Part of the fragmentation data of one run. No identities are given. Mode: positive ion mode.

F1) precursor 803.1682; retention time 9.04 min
Strong, > 50 %:
541.119,467.101,542.121,359.054
Medium, 15–50 %:
468.101,543.117,360.057,469.097,216.924,200.954,239.098
Weak, ≤ 15 %:
167.053,544.119,285.046,299.056,184.065,361.054,211.016

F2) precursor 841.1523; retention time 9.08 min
Strong, > 50 %:
841.153
Medium, 15–50 %:
781.176,226.950,782.189,783.176
Weak, ≤ 15 %:
200.953,216.924,158.962,783.111,784.152,198.857,362.916,785.177,362.895,378.911,342.869,294.942,430.921

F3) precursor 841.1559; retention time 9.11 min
Strong, > 50 %:
841.156
Medium, 15–50 %:
226.951
Weak, ≤ 15 %:
782.166,216.925,781.187,158.964,783.174,294.934,200.951,184.071,361.026,781.092,384.813,362.925,430.914,242.956,771.148,400.829

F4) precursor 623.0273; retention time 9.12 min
Strong, > 50 %:
623.032,540.003,216.922,477.990
Medium, 15–50 %:
558.019,541.011,331.952,226.948,158.965,393.973,413.986,455.985,475.996
Weak, ≤ 15 %:
557.968,415.980,352.892,289.943,413.958

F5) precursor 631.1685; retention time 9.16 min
Strong, > 50 %:
631.167
Medium, 15–50 %:
226.951
Weak, ≤ 15 %:
232.902,216.927,158.966,218.919,196.868,176.064,208.888,96.925,134.996,176.036,182.904,244.961,250.987,371.163,285.147

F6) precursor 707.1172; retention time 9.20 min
Strong, > 50 %:
216.926,218.909,226.947,200.950,167.046
Medium, 15–50 %:
241.041,641.348,227.950,158.957,477.006,272.189,239.098,301.054,451.003,302.861,361.038,407.215

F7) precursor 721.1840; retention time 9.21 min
Strong, > 50 %:
721.182
Weak, ≤ 15 %:
237.080,361.028,355.069,357.070,239.069,431.081,359.030,360.028,301.051,300.063,238.069,225.056,224.063,356.067,299.059,358.057,226.953

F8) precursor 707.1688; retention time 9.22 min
Strong, > 50 %:
707.167
Weak, ≤ 15 %:
226.953,167.053,218.926,200.947,420.982,241.082,418.996,176.060,230.981,216.928,705.501,134.999,149.037,184.083,198.995,209.008,169.052

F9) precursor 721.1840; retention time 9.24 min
Strong, > 50 %:
721.182
Weak, ≤ 15 %:
216.924,226.946,225.037,237.084,200.946,359.036,206.891,239.074,357.074,158.967,355.088,299.066,239.102,355.061,232.915,356.068,390.843

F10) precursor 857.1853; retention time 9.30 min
Strong, > 50 %:
857.180
Medium, 15–50 %:
226.954,216.918
Weak, ≤ 15 %:
200.957,855.183,218.923,241.072,488.871,274.892,284.918,316.863,312.021,767.150,176.066,701.037,326.891,367.981,480.875

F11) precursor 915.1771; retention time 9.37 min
Strong, > 50 %:
855.207,856.206,857.204
Medium, 15–50 %:
858.207,915.176,859.206
Weak, ≤ 15 %:
860.195

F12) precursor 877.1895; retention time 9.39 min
Strong, > 50 %:
541.117,542.118
Medium, 15–50 %:
467.099,543.117,359.054,433.073,468.098
Weak, ≤ 15 %:
615.138,469.099,544.121,360.054,434.074,616.140,435.072,211.018,285.035,617.140,361.051

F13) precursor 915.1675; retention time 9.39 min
Strong, > 50 %:
855.208,856.210,857.208
Medium, 15–50 %:
915.179,858.206,859.205
Weak, ≤ 15 %:
860.189,855.027

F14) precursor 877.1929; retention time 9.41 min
Strong, > 50 %:
541.121
Medium, 15–50 %:
542.119,467.102,433.076,543.121,359.059,468.100
Weak, ≤ 15 %:
434.071,615.141,469.104,544.118,360.063,137.001,435.077,616.146,285.038,617.140,216.921

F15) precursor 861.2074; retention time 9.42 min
Strong, > 50 %:
858.210,857.210,859.207
Weak, ≤ 15 %:
861.207

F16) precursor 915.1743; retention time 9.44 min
Strong, > 50 %:
915.175
Medium, 15–50 %:
855.210,856.205,857.206
Weak, ≤ 15 %:
858.213,859.216,216.922,560.510,858.130,158.961,300.057,226.952,855.060,775.093,561.522,857.102,218.917,243.937

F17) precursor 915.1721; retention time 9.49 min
Strong, > 50 %:
915.172
Weak, ≤ 15 %:
856.214,857.202,855.206,226.951,859.182,158.968,216.927,200.952,858.169,357.073,218.920,858.222,167.048,854.952,241.067,352.903,352.874

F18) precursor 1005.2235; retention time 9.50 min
Strong, > 50 %:
1005.223
Weak, ≤ 15 %:
216.915,226.951,355.068,223.066,359.032,225.061,361.016,470.810,158.948,374.096,810.605,356.079,430.079,372.102,200.953,357.051,811.486

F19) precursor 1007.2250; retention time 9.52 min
Strong, > 50 %:
1005.229,1007.224
Weak, ≤ 15 %:
1005.036

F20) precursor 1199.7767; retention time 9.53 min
Strong, > 50 %:
1199.780
Medium, 15–50 %:
1197.748

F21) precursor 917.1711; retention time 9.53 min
Strong, > 50 %:
915.179,917.168
Weak, ≤ 15 %:
857.189,856.209,914.991,858.241,855.199,858.142

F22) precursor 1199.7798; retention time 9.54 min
Strong, > 50 %:
1199.777
Weak, ≤ 15 %:
1197.760,1197.680,731.434

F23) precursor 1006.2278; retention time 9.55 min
Strong, > 50 %:
1006.215
Weak, ≤ 15 %:
1003.291,430.095,226.955,355.068,1003.818,431.064,429.083,513.549,1003.218,613.966

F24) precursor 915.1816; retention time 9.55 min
Strong, > 50 %:
915.178
Weak, ≤ 15 %:
856.207,855.202,239.093,167.056,135.020,226.951,857.201,776.111,858.211,855.137,216.914,420.895,913.190,355.079,866.114,844.155,477.011

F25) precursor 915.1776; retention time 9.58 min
Strong, > 50 %:
915.179
Medium, 15–50 %:
226.951,857.221
Weak, ≤ 15 %:
855.205,216.923,855.164,856.230,200.958,368.888,158.964,859.202,100.077,912.209,312.033,776.099,270.915,208.889,170.954

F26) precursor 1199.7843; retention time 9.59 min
Strong, > 50 %:
1199.776,1197.767
Weak, ≤ 15 %:
200.951,226.947,216.930,1196.671,792.763,1197.599,520.839,724.731,1197.432,216.055,596.748,595.925

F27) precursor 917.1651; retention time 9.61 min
Strong, > 50 %:
917.165,915.177
Medium, 15–50 %:
795.198
Weak, ≤ 15 %:
796.203,797.198,226.949,798.198,781.154,914.975,783.202,782.177,795.123,781.202,410.872,858.194,914.167,216.929,352.894

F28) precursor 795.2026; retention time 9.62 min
Strong, > 50 %:
795.202
Weak, ≤ 15 %:
237.077,357.064,355.065,356.068,359.026,299.057,300.058,301.058,361.026,239.074,360.030,225.044,238.074,285.010,167.055,358.067,302.061

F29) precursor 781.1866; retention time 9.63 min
Strong, > 50 %:
781.187
Weak, ≤ 15 %:
239.092,167.055,495.008,240.095,476.989,216.923,299.070

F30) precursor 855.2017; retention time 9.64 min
Strong, > 50 %:
855.205
Medium, 15–50 %:
795.204,796.206,797.201
Weak, ≤ 15 %:
798.201,783.181,784.188,785.189,285.030,799.194,786.172,226.951,795.085,135.020,299.064,798.122,785.127,355.069

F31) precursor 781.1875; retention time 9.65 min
Strong, > 50 %:
781.187
Weak, ≤ 15 %:
216.924,226.950,167.057,239.087,226.045,146.982,241.076,476.999,420.867,357.065,239.064,189.068,779.541,512.813,307.981,550.022

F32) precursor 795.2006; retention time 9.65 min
Strong, > 50 %:
795.202
Weak, ≤ 15 %:
216.922,238.081,237.082,299.064,301.060,355.059,200.955,357.072,300.065,361.027,359.000,225.044,356.072,223.056,416.038,226.946,326.890

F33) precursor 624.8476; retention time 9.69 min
Strong, > 50 %:
622.032
Medium, 15–50 %:
226.948,216.919,158.963,540.008,623.033
Weak, ≤ 15 %:
218.911,558.031,621.930,477.995,559.009,621.889,415.960,206.887,393.973,294.935,455.990,331.952

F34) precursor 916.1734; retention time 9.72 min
Strong, > 50 %:
916.177
Weak, ≤ 15 %:
226.950,216.923,158.964,200.953,326.894,218.921,270.978,857.210,505.850,797.224,176.068,352.879,299.060,342.861,857.134,913.252,151.042

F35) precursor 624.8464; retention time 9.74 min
Strong, > 50 %:
622.028,226.951,216.923
Medium, 15–50 %:
158.962,218.915,540.007,623.028
Weak, ≤ 15 %:
415.975,475.981,200.950,539.967,294.936,457.985,477.981,393.979,289.940,558.017,413.976

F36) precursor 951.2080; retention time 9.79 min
Strong, > 50 %:
541.118
Medium, 15–50 %:
542.120,433.073,543.116,467.101,615.139
Weak, ≤ 15 %:
507.092,434.076,616.140,468.101,544.118,469.096,617.135,435.069,359.056,508.092,211.018

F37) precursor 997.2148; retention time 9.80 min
Strong, > 50 %:
541.119,929.227,930.227,433.074,542.119,931.228
Medium, 15–50 %:
543.117,467.097,615.138,932.223,507.089,434.073
Weak, ≤ 15 %:
933.227,468.102,616.139,544.113,617.140,359.052

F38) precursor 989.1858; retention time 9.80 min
Strong, > 50 %:
929.228,930.227,931.224,989.191
Medium, 15–50 %:
932.226,933.225
Weak, ≤ 15 %:
934.221,930.069,541.120

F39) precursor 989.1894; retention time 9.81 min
Strong, > 50 %:
989.190,929.226,931.225,930.229
Medium, 15–50 %:
932.224
Weak, ≤ 15 %:
933.222,934.229,541.109,933.115

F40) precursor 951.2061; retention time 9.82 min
Strong, > 50 %:
541.119,542.121
Medium, 15–50 %:
433.076,543.115,467.094,615.139,468.102,616.135,359.053
Weak, ≤ 15 %:
507.086,544.119,434.076,435.067,211.020,469.090,617.135,285.036,689.162

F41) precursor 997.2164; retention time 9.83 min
Strong, > 50 %:
541.122,433.070,929.223,542.119
Medium, 15–50 %:
930.232,931.225,543.122,467.101,932.228,993.190,615.145,994.169,507.095
Weak, ≤ 15 %:
995.196,434.073,435.064,616.138,468.092

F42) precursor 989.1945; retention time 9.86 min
Strong, > 50 %:
989.191
Medium, 15–50 %:
929.235,930.225,931.224,931.169,932.238
Weak, ≤ 15 %:
226.949,933.226,216.907,300.058,933.176,855.192,415.042,929.121,270.974,850.107,357.060,356.067

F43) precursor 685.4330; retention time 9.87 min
Strong, > 50 %:
685.433

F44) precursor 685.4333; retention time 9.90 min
Strong, > 50 %:
685.434

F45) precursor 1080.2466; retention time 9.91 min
Strong, > 50 %:
1080.246
Weak, ≤ 15 %:
216.923,226.944,352.885,541.130,362.929,294.935,430.894,899.152,373.105,218.920,685.408,357.068,356.052,536.800,433.076,211.019,284.915

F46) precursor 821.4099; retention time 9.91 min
Strong, > 50 %:
685.437,686.441
Medium, 15–50 %:
226.952,216.915,218.922,687.421
Weak, ≤ 15 %:
158.964,157.086,685.324,420.880,225.040,206.895,342.875,686.357,223.066,158.940,363.925,352.888

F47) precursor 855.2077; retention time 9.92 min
Strong, > 50 %:
855.207
Weak, ≤ 15 %:
226.950,239.090,240.089,158.963,362.908,218.920,735.220,480.942,475.989,216.904,216.927,853.588,352.899,420.974,243.940,853.201,299.068

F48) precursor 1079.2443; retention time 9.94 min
Strong, > 50 %:
1079.245
Medium, 15–50 %:
226.950,899.175,216.917
Weak, ≤ 15 %:
900.215,433.077,352.908,356.070,430.913,472.884,546.824,135.018,362.923,788.084,672.795,374.081,417.034,417.065

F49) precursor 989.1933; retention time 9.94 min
Strong, > 50 %:
989.193
Medium, 15–50 %:
226.947
Weak, ≤ 15 %:
216.924,931.215,932.220,930.233,158.969,167.053,929.207,856.214,299.062,218.921,588.534,685.420,270.982,239.097,352.891,987.226

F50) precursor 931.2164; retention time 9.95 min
Strong, > 50 %:
931.218,929.226
Weak, ≤ 15 %:
226.952,929.074

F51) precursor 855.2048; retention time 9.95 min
Strong, > 50 %:
855.197
Weak, ≤ 15 %:
226.952,216.925,590.542,158.959,556.842,588.511,258.911,244.911,362.915,294.939,218.916,354.871,388.870,386.846,256.022,650.914,588.459

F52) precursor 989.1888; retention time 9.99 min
Strong, > 50 %:
989.197
Medium, 15–50 %:
226.951
Weak, ≤ 15 %:
216.921,239.096,929.253,352.877,294.940,930.235,918.167,300.058,240.090,336.919,200.948,929.201,158.969,933.229,475.996,312.046

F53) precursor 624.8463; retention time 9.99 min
Strong, > 50 %:
622.028,226.949,216.923
Medium, 15–50 %:
158.962,623.024,540.004,621.951,218.918
Weak, ≤ 15 %:
200.953,477.981,227.956,541.029,557.999,216.877,353.959,218.891

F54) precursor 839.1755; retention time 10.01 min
Strong, > 50 %:
839.174
Medium, 15–50 %:
226.951
Weak, ≤ 15 %:
780.205,299.063,355.069,357.060,779.202,356.068,781.209,362.925,359.030,223.064,430.908,358.061,782.207,294.935,285.005,286.006

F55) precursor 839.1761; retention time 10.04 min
Strong, > 50 %:
839.182
Medium, 15–50 %:
226.952
Weak, ≤ 15 %:
779.213,362.929,781.217,357.065,780.198,285.009,294.932,300.062,223.062,355.074,299.063,782.212,430.905,301.054,158.966,359.019

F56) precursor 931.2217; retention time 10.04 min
Strong, > 50 %:
931.222,929.226

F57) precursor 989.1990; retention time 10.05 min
Strong, > 50 %:
989.202
Weak, ≤ 15 %:
226.955,357.070,931.225,167.058,362.925,918.186,169.029,933.233,239.095,429.101,355.069,987.205,930.223,300.050,857.222,987.249,986.263

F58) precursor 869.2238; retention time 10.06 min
Strong, > 50 %:
869.223
Weak, ≤ 15 %:
237.078,359.028,299.059,355.073,226.952,357.071,356.071,216.921,225.044,360.025,358.062,300.049,301.053,430.080,223.065,373.089,239.082

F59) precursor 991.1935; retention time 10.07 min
Strong, > 50 %:
991.192,989.205
Medium, 15–50 %:
869.224
Weak, ≤ 15 %:
870.239,226.950,871.211,989.041,872.175,158.962,869.123,312.005,446.913,362.930,988.985,873.237

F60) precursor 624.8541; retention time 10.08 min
Strong, > 50 %:
622.027,226.949
Medium, 15–50 %:
216.922,158.964,623.038,540.007,218.919
Weak, ≤ 15 %:
621.930,475.998,477.989,558.022,557.990,284.904,294.941,331.953,309.949,540.978,399.379

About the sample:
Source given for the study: animalia
Instrument: maXis
Preparation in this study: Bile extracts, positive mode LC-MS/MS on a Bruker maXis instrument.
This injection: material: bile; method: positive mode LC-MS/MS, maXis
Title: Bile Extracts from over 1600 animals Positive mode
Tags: Bile Acids, Animals, Bile Salts
